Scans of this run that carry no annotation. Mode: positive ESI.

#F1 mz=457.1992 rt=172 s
strong (>30%): 351.086 457.201
medium (5-30%): 115.085 143.091 149.056 161.061 181.141 201.062 202.086 205.052 215.058 218.089 219.037 221.057 226.083 229.073 232.867 259.032 263.143 265.074 275.060 283.096 320.671 323.094 326.083 327.990 334.183 337.078 354.028 359.211 369.104 411.084 426.509 439.188 440.165 455.387

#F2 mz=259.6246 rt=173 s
strong (>30%): 197.083
medium (5-30%): 112.084 126.020 126.093 127.096 133.064 134.097 136.075 143.005 146.039 165.072 166.089 170.898 171.086 185.097 186.107 188.079 190.145 195.123 198.044 198.092 212.110 213.009 215.001 215.087 229.129 230.072 232.092 234.036 239.029 243.096 244.056 244.085 250.141 252.955 256.078

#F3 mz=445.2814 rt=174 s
strong (>30%): 180.104 221.129 303.168 321.207 445.284
medium (5-30%): 114.090 122.053 139.035 163.123 164.081 166.089 183.123 188.065 193.098 194.112 204.061 205.066 207.108 213.161 226.083 235.146 242.143 253.196 263.146 276.210 303.117 304.177 320.193 322.219 361.130 364.123 376.217 434.228 437.179 442.874 443.325

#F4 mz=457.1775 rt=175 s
strong (>30%): 332.099
medium (5-30%): 142.067 148.005 149.013 149.093 150.068 164.074 166.091 180.108 189.069 206.115 217.025 223.116 229.067 242.144 247.091 255.041 259.211 277.011 285.064 294.163 303.180 314.088 315.097 331.115 333.099 343.168 351.083 361.672 374.873 430.132 433.105 441.242 453.893 454.206 455.255

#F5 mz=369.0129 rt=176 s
strong (>30%): 98.031 99.079 120.081 124.069 173.131 189.940 197.078 199.115 210.125 212.908 217.908 233.047 245.034 247.933 248.979 252.931 259.120 269.995 280.293 297.186 297.889 298.119 317.004 322.970 328.691 349.009 353.968 356.725 358.219 364.227 367.141 367.176 367.211

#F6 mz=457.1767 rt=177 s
strong (>30%): 332.098
medium (5-30%): 136.075 164.071 228.076 229.076 272.078 314.083 333.101 334.106 457.178
weak (<5%): 86.096 121.071 134.969 140.069 148.073 240.047 245.076 269.071 272.161 331.133 331.166 332.020 395.713 411.979

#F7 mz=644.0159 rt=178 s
strong (>30%): 644.010
medium (5-30%): 185.093 233.005 246.920 296.164 297.995 438.496 482.581 529.121 585.494 602.034 603.033 622.033 641.003 641.222 641.337 641.507 642.008
weak (<5%): 112.078 177.056 274.966 317.150 321.171 330.948 348.074 352.112 353.120 371.144 407.092 439.256 477.702 487.143 487.967 524.091 619.116 640.911

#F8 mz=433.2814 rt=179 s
strong (>30%): 131.116 180.102 303.172
medium (5-30%): 80.903 124.074 130.060 138.092 150.977 158.999 168.077 174.985 181.110 197.065 199.193 220.036 227.126 247.930 253.096 261.157 262.113 265.144 272.212 280.077 288.027 289.786 292.136 296.902 304.178 307.185 341.260 395.259 411.999 414.205 419.220 431.268 433.283

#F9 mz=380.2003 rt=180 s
strong (>30%): 180.102 303.172
medium (5-30%): 124.076 181.105 304.173 380.205
weak (<5%): 292.178 350.705

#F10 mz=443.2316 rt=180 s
strong (>30%): 141.067 180.102 299.136 303.173 321.206
medium (5-30%): 120.083 122.030 129.103 145.133 181.108 185.089 194.102 195.114 207.108 212.922 213.066 214.899 216.116 234.093 237.043 281.008 283.081 284.155 297.086 300.019 300.130 303.895 304.142 306.180 307.141 317.149 341.332 361.694 441.204 441.291 443.237

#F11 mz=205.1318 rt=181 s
strong (>30%): 205.133
medium (5-30%): 85.027 86.988 178.122 182.956
weak (<5%): 79.052 84.959 104.996 111.119 115.056 116.993 146.058 160.085 162.094 164.993 178.032 178.089 180.002 181.001 182.078 187.062 187.088 188.079 189.109 195.045 196.140 198.983 203.062

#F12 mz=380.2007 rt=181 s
strong (>30%): 180.103 303.171
medium (5-30%): 124.077 138.091 181.107 304.173 380.200
weak (<5%): 79.055 96.080 243.944 255.116 341.111

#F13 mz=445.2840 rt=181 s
strong (>30%): 180.101 303.169 321.202 445.280
medium (5-30%): 126.089 131.117 133.082 136.925 136.959 138.093 141.069 142.068 167.011 181.108 189.075 221.130 222.136 252.199 272.917 276.210 277.212 299.087 299.144 306.179 317.151 318.167 320.197 322.116 322.218 350.949 353.093 380.237 390.838 443.128 443.308 443.349

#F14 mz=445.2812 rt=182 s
strong (>30%): 180.103 303.171 321.207 445.283
medium (5-30%): 121.090 123.053 124.074 141.064 193.096 207.116 210.053 221.131 248.176 262.067 299.136 304.176 320.197 322.212 323.167 423.887 443.161
weak (<5%): 122.094 179.034 188.101 192.107 206.118 261.095 263.180 276.110 276.213 302.161 318.131 319.170 325.111 396.080 442.971

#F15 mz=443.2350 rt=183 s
strong (>30%): 180.103 303.171
medium (5-30%): 84.079 124.076 141.066 166.087 181.094 195.114 221.131 299.142 304.172 317.152 321.213 441.183
weak (<5%): 152.070 154.098 165.085 167.105 203.106 224.132 226.110 250.160 283.149 312.181 314.159 315.104 321.125 348.010 358.270 374.100 392.135 411.089 417.178 420.488 428.734 441.230

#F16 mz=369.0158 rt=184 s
strong (>30%): 125.085 168.978 204.979 228.977 229.923 241.104 243.942 247.811 274.940 282.214 285.718 301.140 313.942 318.990 324.159 338.014 339.712 345.730 347.979 349.002 349.190 356.382 363.848

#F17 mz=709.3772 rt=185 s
strong (>30%): 709.378
medium (5-30%): 167.057 191.107 193.072 196.058 243.941 250.153 257.128 267.175 300.189 303.184 314.216 379.127 391.091 398.014 398.163 398.194 415.219 420.082 431.024 439.085 452.060 457.145 480.292 526.151 529.475 539.663 554.138 560.335 600.732 602.014 618.149 622.027 636.047 657.685 705.976

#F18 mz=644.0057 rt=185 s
strong (>30%): 644.010
medium (5-30%): 602.026 640.997 641.508 642.344
weak (<5%): 177.020 186.087 213.131 221.123 241.951 244.196 245.115 248.983 273.029 296.935 321.073 329.160 342.832 346.974 356.197 372.382 395.976 407.164 409.188 416.108 444.017 497.997 542.007 605.200 605.278 609.323 622.047 640.920 641.234 641.271 641.457

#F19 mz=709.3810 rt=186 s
strong (>30%): 709.378
medium (5-30%): 137.060 161.062 267.169 268.187 442.813 443.213 622.021 640.954 707.367 707.406
weak (<5%): 157.130 163.051 193.040 207.926 237.983 240.944 250.149 287.146 327.116 367.190 415.214 426.194 438.192 493.233 495.183 525.600 543.189 547.565 579.190 602.020 639.096 665.691 683.932 691.371 697.702

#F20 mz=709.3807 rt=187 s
strong (>30%): 709.380
medium (5-30%): 120.082 137.063 145.135 179.072 191.071 211.118 214.099 249.093 251.146 267.104 267.172 279.903 301.166 317.075 338.212 353.011 378.198 387.136 393.789 395.109 398.193 426.019 443.220 444.223 456.114 503.169 547.202 569.541 602.015 619.052 622.027 666.001 705.976 706.359 707.387

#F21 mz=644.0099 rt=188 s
strong (>30%): 644.006
medium (5-30%): 168.001 180.103 376.338 473.718 539.203 602.011 622.026 637.964 641.012 641.486
weak (<5%): 126.056 157.109 202.084 227.962 257.088 273.087 277.176 279.129 296.092 307.066 325.012 330.025 337.300 384.175 436.890 439.164 501.829 557.319 561.911 568.880 582.007 600.159 606.063 623.298 642.177

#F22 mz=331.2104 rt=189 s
strong (>30%): 149.060 331.211
medium (5-30%): 105.075 124.074 125.086 142.086 149.008 162.137 166.069 166.088 199.104 204.881 210.116 213.976 226.906 229.095 230.876 238.149 246.034 250.087 253.093 260.157 267.142 268.048 271.159 284.018 289.162 302.193 309.140 311.056 317.176 322.191 329.121 329.192 329.220
weak (<5%): 157.062

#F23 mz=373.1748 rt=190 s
strong (>30%): 204.068 205.959 229.922 245.946 247.911 247.937 275.952 285.949 289.941 317.993 338.942 339.004 340.002 349.008 355.950 358.005 369.013 371.162 373.175
medium (5-30%): 146.025 190.059 212.098 240.109 259.147 348.273 364.147

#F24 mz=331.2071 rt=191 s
strong (>30%): 149.061 331.210
medium (5-30%): 86.096 121.047 124.072 129.109 130.007 136.120 151.073 155.040 157.015 164.966 165.065 174.061 175.090 185.117 186.094 188.067 192.110 197.032 202.157 206.118 243.059 248.109 293.220 303.197 308.100 310.100 322.185 323.725 329.194
weak (<5%): 235.064 247.145 301.168 315.147

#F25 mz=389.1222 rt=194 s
strong (>30%): 137.060 307.100 353.102
medium (5-30%): 98.086 113.985 120.079 124.074 133.058 156.079 158.044 180.093 191.079 202.079 210.923 217.049 228.139 237.075 254.096 259.132 261.204 262.112 293.082 297.994 299.140 305.190 313.934 318.690 325.107 343.123 354.109 356.049 364.109 371.170 372.273 387.212 387.336

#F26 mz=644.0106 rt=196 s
strong (>30%): 644.013
medium (5-30%): 180.104 273.131 583.030 602.010 641.008 641.291 641.500
weak (<5%): 130.066 134.037 180.020 237.091 239.053 257.105 273.170 309.965 333.034 343.170 413.137 431.271 447.106 456.946 510.067 512.201 530.119 531.482 546.235 578.008 579.186 582.007 585.576 602.997 623.064 639.238 641.158 642.498

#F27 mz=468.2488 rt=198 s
strong (>30%): 344.172 468.249
medium (5-30%): 225.141 270.138 271.143 285.160 343.170 345.178
weak (<5%): 88.059 158.097 193.074 197.104 210.117 211.123 211.152 212.134 227.148 234.108 269.137 283.144 284.151 286.177 292.075 295.192 299.179 303.172 397.304 412.130 422.203 428.234 429.028 451.234 452.241 465.287 466.242 466.288

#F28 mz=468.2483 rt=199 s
strong (>30%): 344.174 468.248
medium (5-30%): 197.102 209.117 211.127 212.132 225.137 269.131 270.138 271.145 285.156 286.164 343.165 345.175 466.289
weak (<5%): 150.057 202.018 213.132 226.045 263.167 299.172 344.102 354.258 399.305 429.087

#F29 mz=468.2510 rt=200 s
strong (>30%): 344.174 468.250
medium (5-30%): 211.122 271.149 285.161 286.166 343.164 345.181
weak (<5%): 120.080 173.138 178.085 180.105 212.130 227.178 256.122 269.131 270.132 283.148 284.153 301.196 304.173 326.122 343.109 345.152 346.186 466.237 466.291

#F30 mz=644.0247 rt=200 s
strong (>30%): 602.029 641.008
medium (5-30%): 151.961 173.071 175.115 219.107 222.050 285.164 310.110 315.118 332.129 344.107 411.064 416.113 441.045 455.988 456.047 457.326 491.037 499.166 518.982 523.761 536.256 544.178 558.818 561.121 561.242 573.075 582.029 603.031 639.320 640.323 640.419 640.462 641.307 641.511

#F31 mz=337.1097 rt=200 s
strong (>30%): 337.107
medium (5-30%): 166.086
weak (<5%): 84.083 91.116 101.058 120.080 125.058 126.089 130.072 138.093 145.100 147.083 148.071 177.063 191.094 192.034 192.105 196.102 201.105 229.017 237.130 255.114 256.163 258.207 264.172 269.064 283.131 292.922 293.125 297.056 309.224 312.174 318.332 326.130 328.122 335.154

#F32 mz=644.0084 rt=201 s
strong (>30%): 644.011
medium (5-30%): 182.081 274.936 382.167 393.973 402.144 465.106 465.145 582.014 599.307 602.028 640.997 641.321
weak (<5%): 202.986 218.070 247.005 288.132 295.187 307.125 314.103 355.137 402.076 408.140 415.986 426.134 433.141 457.215 463.563 477.547 485.269 531.128 573.668 607.065 617.981 627.811 641.506

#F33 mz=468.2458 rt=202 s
strong (>30%): 285.161 344.173 468.251
medium (5-30%): 180.103 211.126 212.126 225.138 270.135 271.143 303.169 304.173 343.168 345.173
weak (<5%): 120.079 209.116 256.129 283.144 286.166 300.944 324.138 346.180 355.258 423.213

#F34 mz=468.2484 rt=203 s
strong (>30%): 344.173 468.251
medium (5-30%): 156.079 180.104 181.100 211.124 212.134 225.137 269.130 270.135 284.154 285.163 303.172 343.169 345.176
weak (<5%): 110.069 125.081 135.117 138.095 190.092 198.110 224.132 226.148 243.137 271.151 285.132 287.114 288.348 299.183 304.175 344.067 346.136 351.236 421.022 446.711 466.283

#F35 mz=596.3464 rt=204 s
strong (>30%): 195.111 306.185 471.265 596.346
medium (5-30%): 101.056 140.072 183.101 220.035 238.128 242.109 247.143 305.176 307.087 328.222 331.160 343.165 344.149 350.930 351.674 365.157 387.220 397.083 405.139 419.451 425.138 432.127 439.741 472.274 473.276 479.248 514.096 535.281 564.067 573.124 593.272 594.252

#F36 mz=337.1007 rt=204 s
strong (>30%): 103.110 122.098 124.062 149.104 161.084 163.059 165.104 166.090 173.086 180.102 181.050 189.101 193.074 200.097 207.114 208.044 225.133 235.086 238.993 241.181 244.107 250.102 251.131 253.088 257.167 269.092 288.162 293.132 307.902 318.138 320.305 330.951 335.076 335.222
medium (5-30%): 302.166

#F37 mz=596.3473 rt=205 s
strong (>30%): 596.343
medium (5-30%): 120.077 139.091 178.110 180.106 195.108 211.095 229.130 235.111 274.930 294.186 295.118 306.185 307.187 328.223 329.230 334.133 343.163 389.759 393.982 405.721 409.504 444.218 454.996 471.262 472.062 472.264 473.459 485.085 500.271 547.390 552.199 572.261 575.231 593.295 593.333

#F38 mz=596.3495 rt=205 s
strong (>30%): 596.343
medium (5-30%): 143.121 154.089 167.155 184.102 192.105 195.109 199.071 210.092 221.126 276.173 292.185 302.079 306.193 308.195 328.157 328.230 343.166 386.240 413.256 430.135 466.939 471.241 472.259 475.213 480.146 487.184 500.273 503.572 505.030 507.427 510.008 569.983 585.815 593.264 594.336

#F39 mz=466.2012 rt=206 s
strong (>30%): 124.078 180.102 285.158 303.173 344.177 345.182
medium (5-30%): 98.060 125.097 156.075 170.998 208.095 211.123 213.142 247.081 269.138 270.127 271.151 279.179 286.165 292.086 304.166 304.983 312.743 318.762 335.223 339.122 343.166 344.228 345.142 364.102 369.194 377.193 403.196 408.331 408.742 431.321

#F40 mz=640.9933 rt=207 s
strong (>30%): 80.058 180.098 274.908 357.161 602.023 623.305 638.343 639.310
medium (5-30%): 120.080 152.077 193.141 211.121 216.180 240.109 271.964 278.119 291.130 298.154 315.088 325.146 335.119 341.110 354.176 415.241 427.188 441.112 470.208 492.061 494.573 496.215 514.209 522.010 565.103 579.333 622.032 639.163

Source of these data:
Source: Homo sapiens
Acquired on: impact
Study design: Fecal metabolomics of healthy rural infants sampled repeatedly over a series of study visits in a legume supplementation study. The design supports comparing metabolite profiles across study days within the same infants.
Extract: ethanol-water (9:1)
Time: day 6
Material: feces
Method: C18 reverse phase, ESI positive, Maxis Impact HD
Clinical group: healthy
Study: Malawi Legume Study
